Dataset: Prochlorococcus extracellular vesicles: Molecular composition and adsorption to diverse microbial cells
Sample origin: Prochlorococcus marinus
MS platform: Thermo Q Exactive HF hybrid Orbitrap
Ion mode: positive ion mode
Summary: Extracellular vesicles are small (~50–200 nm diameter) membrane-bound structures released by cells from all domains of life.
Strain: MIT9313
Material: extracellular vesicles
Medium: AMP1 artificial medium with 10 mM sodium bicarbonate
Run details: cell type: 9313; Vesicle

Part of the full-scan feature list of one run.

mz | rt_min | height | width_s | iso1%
357.934 | 21.67 | 1.0e6 | 132 | -
242.999 | 22.77 | 7.8e5 | 62 | -
223.955 | 22.80 | 9.3e5 | 44 | 13
137.984 | 22.80 | 6.1e5 | 38 | -
163.033 | 22.82 | 1.5e6 | 23 | 12
122.006 | 22.82 | 1.5e6 | 40 | 12
262.907 | 22.82 | 7.2e5 | 49 | -
142.948 | 22.83 | 4.8e6 | 13 | -
122.071 | 22.83 | 1.4e6 | 594 | -
140.082 | 22.83 | 1.3e6 | 405 | 8
222.920 | 22.83 | 9.0e5 | 13 | 12
183.975 | 22.85 | 2.7e6 | 16 | 2
99.056 | 22.85 | 8.7e5 | 467 | -
244.902 | 22.85 | 7.7e5 | 11 | 13
88.076 | 22.85 | 7.5e5 | 754 | -
164.930 | 22.86 | 9.0e6 | 15 | -
120.972 | 22.86 | 2.0e6 | 11 | 13
161.999 | 22.86 | 1.4e6 | 16 | 13
144.927 | 22.86 | 1.2e6 | 13 | -
203.956 | 22.86 | 7.0e5 | 15 | -
186.944 | 22.88 | 4.9e6 | 16 | 12
186.912 | 22.88 | 4.0e6 | 17 | -
202.922 | 22.88 | 1.2e6 | 16 | -
160.965 | 22.88 | 7.2e5 | 16 | 15
248.912 | 22.88 | 5.9e5 | 17 | -
126.066 | 22.88 | 5.9e5 | 409 | -
204.922 | 22.89 | 3.6e6 | 17 | -
205.956 | 22.91 | 7.4e5 | 15 | -
226.904 | 22.92 | 6.4e6 | 19 | -
226.936 | 22.92 | 4.1e6 | 19 | 13
358.880 | 22.92 | 2.8e6 | 20 | 13
398.840 | 22.92 | 8.8e5 | 29 | -
270.894 | 22.92 | 7.8e5 | 18 | -
530.814 | 22.92 | 6.3e5 | 6 | 40
254.932 | 22.92 | 5.9e5 | 50 | -
266.897 | 22.94 | 4.2e6 | 23 | -
292.908 | 22.94 | 3.9e6 | 22 | 15
464.844 | 22.94 | 2.0e6 | 30 | 18
332.868 | 22.94 | 1.8e6 | 25 | -
398.872 | 22.94 | 1.7e6 | 26 | 16
500.859 | 22.94 | 1.0e6 | 22 | -
310.912 | 22.94 | 8.8e5 | 14 | -
268.893 | 22.94 | 8.6e5 | 19 | -
562.860 | 22.94 | 6.9e5 | 17 | -
372.893 | 22.94 | 6.6e5 | 28 | -
354.877 | 22.94 | 6.2e5 | 18 | -
266.929 | 22.94 | 6.0e5 | 20 | 21
438.859 | 22.96 | 1.1e6 | 18 | -
460.841 | 22.96 | 1.1e6 | 29 | -
584.842 | 22.96 | 1.1e6 | 20 | -
570.809 | 22.96 | 9.5e5 | 30 | -
690.806 | 22.96 | 8.9e5 | 25 | -
544.825 | 22.96 | 8.5e5 | 31 | -
416.877 | 22.96 | 8.2e5 | 17 | -
308.886 | 22.96 | 7.5e5 | 21 | -
376.858 | 22.96 | 7.0e5 | 21 | -
650.788 | 22.96 | 6.1e5 | 25 | -
106.972 | 22.99 | 1.9e6 | 8 | -
90.092 | 22.99 | 6.7e5 | 768 | -
104.009 | 23.02 | 1.2e6 | 21 | -
504.836 | 23.02 | 8.6e5 | 18 | -
606.823 | 23.02 | 7.1e5 | 18 | -
668.824 | 23.05 | 1.1e6 | 24 | -
482.823 | 23.05 | 1.1e6 | 29 | -
522.841 | 23.05 | 8.2e5 | 31 | -
522.815 | 23.05 | 7.7e5 | 32 | -
676.774 | 23.05 | 6.6e5 | 26 | -
588.787 | 23.05 | 6.2e5 | 35 | -
332.902 | 23.06 | 1.1e6 | 23 | -
83.061 | 23.10 | 2.7e6 | 8 | -
98.072 | 23.16 | 2.5e6 | 19 | -
554.821 | 23.21 | 6.4e5 | 25 | -
83.061 | 23.24 | 2.6e6 | 5 | -
236.933 | 23.25 | 1.7e6 | 70 | -
514.834 | 23.25 | 1.2e6 | 51 | -
106.972 | 23.27 | 2.6e6 | 17 | -
302.905 | 23.27 | 2.5e6 | 70 | -
846.749 | 23.27 | 8.2e5 | 37 | -
426.868 | 23.27 | 7.5e5 | 67 | -
448.864 | 23.28 | 1.1e6 | 64 | -
275.913 | 23.30 | 3.1e6 | 68 | -
554.824 | 23.30 | 8.3e5 | 38 | -
553.814 | 23.31 | 1.8e6 | 58 | -
718.834 | 23.31 | 1.0e6 | 63 | -
404.886 | 23.31 | 8.3e5 | 64 | -
817.720 | 23.31 | 8.0e5 | 33 | -
637.797 | 23.31 | 7.6e5 | 50 | -
888.742 | 23.31 | 6.6e5 | 23 | -
185.115 | 23.33 | 7.8e5 | 68 | -
731.755 | 23.34 | 9.4e5 | 42 | -
236.922 | 23.36 | 1.7e6 | 70 | -
833.784 | 23.37 | 2.0e6 | 43 | 16
854.295 | 23.37 | 9.6e5 | 37 | -
879.720 | 23.37 | 6.3e5 | 25 | -
605.792 | 23.39 | 1.5e6 | 49 | -
655.833 | 23.39 | 1.3e6 | 59 | -
689.775 | 23.39 | 8.5e5 | 41 | -
806.727 | 23.42 | 6.1e5 | 12 | -
381.904 | 23.43 | 1.8e6 | 67 | -
571.850 | 23.43 | 1.4e6 | 63 | -
